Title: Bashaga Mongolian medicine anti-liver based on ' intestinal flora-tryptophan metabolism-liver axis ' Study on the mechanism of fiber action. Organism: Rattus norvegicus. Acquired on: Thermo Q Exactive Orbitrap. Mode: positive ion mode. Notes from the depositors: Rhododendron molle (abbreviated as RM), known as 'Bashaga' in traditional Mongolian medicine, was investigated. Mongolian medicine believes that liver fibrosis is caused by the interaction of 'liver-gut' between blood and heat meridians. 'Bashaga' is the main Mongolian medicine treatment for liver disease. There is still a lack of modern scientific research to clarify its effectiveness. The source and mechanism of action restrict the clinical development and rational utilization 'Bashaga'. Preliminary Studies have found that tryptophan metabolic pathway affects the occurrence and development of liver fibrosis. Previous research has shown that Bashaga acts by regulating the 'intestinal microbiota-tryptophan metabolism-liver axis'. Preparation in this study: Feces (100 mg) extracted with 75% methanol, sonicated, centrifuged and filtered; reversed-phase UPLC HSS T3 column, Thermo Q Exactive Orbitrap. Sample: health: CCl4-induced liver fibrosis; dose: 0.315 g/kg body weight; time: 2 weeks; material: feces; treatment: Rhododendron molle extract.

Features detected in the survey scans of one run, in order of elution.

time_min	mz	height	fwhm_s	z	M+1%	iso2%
9.81	203.1794	1.7e6	9	-	-	-
9.81	383.3305	1.3e6	9	1	34	-
9.81	189.1638	1.3e6	9	-	-	-
9.81	219.1742	1.2e6	9	-	-	-
9.81	221.1899	1.2e6	9	-	-	-
9.81	207.1743	1.2e6	9	-	-	-
9.81	177.1638	1.1e6	11	-	-	-
9.81	336.2741	1.0e6	7	-	-	-
9.81	233.1898	1.0e6	9	-	-	-
9.81	247.2054	8.1e5	9	-	-	-
9.81	215.1793	7.8e5	9	-	-	-
9.81	340.2843	7.2e5	22	-	-	-
9.81	201.1637	7.1e5	9	-	-	-
9.81	229.1948	6.8e5	9	-	-	-
9.81	195.1745	6.6e5	9	-	-	-
9.81	175.1482	6.4e5	11	-	-	-
9.81	365.3202	6.3e5	13	-	-	-
9.81	191.1793	6.0e5	13	-	-	-
9.81	341.2296	5.8e5	11	-	-	-
9.81	482.3971	5.7e5	9	-	-	-
9.81	475.3532	5.2e5	9	-	-	-
9.81	461.3622	4.0e5	22	-	-	-
9.81	187.1482	4.0e5	11	-	-	-
9.81	542.5140	3.6e5	28	-	-	-
9.81	119.0858	3.4e5	22	-	-	-
9.81	368.4249	3.3e5	30	-	-	-
9.81	444.3552	3.3e5	20	-	-	-
9.81	257.2261	3.2e5	15	-	-	-
9.81	328.2844	3.1e5	13	-	-	-
9.81	629.4380	3.0e5	15	-	-	-
9.81	261.2210	2.9e5	13	-	-	-
9.81	235.1328	2.3e5	170	-	-	-
9.81	395.3668	2.1e5	13	-	-	-
9.81	223.1692	1.9e5	28	-	-	-
9.85	499.3235	2.0e6	9	-	-	-
9.85	406.3313	1.8e6	9	-	-	-
9.85	501.3550	1.5e6	9	1	32	-
9.85	373.3098	1.5e6	24	1	25	-
9.85	591.3162	1.4e6	9	-	-	-
9.85	287.2942	1.2e6	9	-	-	-
9.85	317.2684	1.1e6	9	-	-	-
9.85	590.3093	8.0e5	11	-	-	-
9.85	693.4722	6.3e5	9	-	-	-
9.85	391.2838	3.7e5	22	-	-	-
9.85	508.3550	2.4e5	24	-	-	-
9.88	481.3649	2.1e6	28	-	-	-
9.88	616.3383	1.5e6	6	-	-	-
9.88	451.3180	1.2e6	6	-	-	-
9.88	397.3099	1.2e6	9	1	22	-
9.88	481.3287	7.6e5	20	-	-	-
9.88	388.2221	5.0e5	20	2	43	-
9.88	110.5220	4.7e5	15	-	-	-
9.88	419.3255	4.6e5	9	-	-	-
9.88	201.2352	3.3e5	72	-	-	-
9.88	671.4925	3.2e5	13	-	-	-
9.88	464.3733	3.0e5	13	-	-	-
9.88	139.1118	2.1e5	11	-	-	-
9.92	280.2633	1.8e6	11	1	17	-
9.92	419.3516	1.4e6	26	1	34	-
9.92	649.4486	7.9e5	11	-	-	-
9.92	383.3671	5.0e5	37	-	-	-
9.92	702.4985	3.6e5	9	-	-	-
9.92	775.4356	2.2e5	26	-	-	-
9.96	391.3203	2.3e6	11	1	32	-
9.96	307.2629	1.4e6	9	-	-	-
9.96	423.2890	6.8e5	9	-	-	-
9.96	605.4226	6.2e5	11	-	-	-
9.96	501.3913	4.5e5	13	-	-	-
9.96	111.1172	4.4e5	13	-	-	-
9.96	638.4075	1.9e5	11	-	-	-
9.99	512.5035	2.3e6	11	1	36	-
9.99	417.3360	1.0e6	22	-	-	-
9.99	561.3961	7.9e5	9	-	-	-
9.99	455.3510	5.5e5	11	-	-	-
9.99	658.4726	4.4e5	11	-	-	-
9.99	539.4149	3.2e5	9	-	-	-
10.03	411.3618	1.9e6	26	1	30	-
10.03	569.3830	1.7e6	9	1	33	-
10.03	393.3508	1.1e6	13	1	35	-
10.03	389.3047	1.1e6	11	-	-	-
10.03	550.3863	1.0e6	13	1	43	-
10.03	614.4464	8.7e5	11	-	-	-
10.03	200.2274	8.4e5	48	-	-	-
10.03	435.3462	6.7e5	11	-	-	-
10.03	517.3708	6.7e5	11	-	-	-
10.03	426.2735	5.4e5	9	-	-	-
10.03	353.2664	4.5e5	15	-	-	-
10.03	473.3614	3.2e5	28	-	-	-
10.03	228.2321	3.2e5	15	-	-	-
10.03	441.2613	2.9e5	13	-	-	-
10.03	623.3969	2.7e5	17	-	-	-
10.03	498.2694	2.1e5	32	-	-	-
10.03	572.3650	1.9e5	19	-	-	-
10.07	468.3894	2.5e6	13	1	21	-
10.07	441.2974	1.9e6	9	1	35	-
10.07	591.3651	1.8e6	9	-	-	-
10.07	401.3413	1.1e6	11	-	-	-
10.07	473.3447	9.5e5	13	-	-	-
10.07	495.3076	8.1e5	11	-	-	-
10.07	413.3412	7.2e5	13	-	-	-
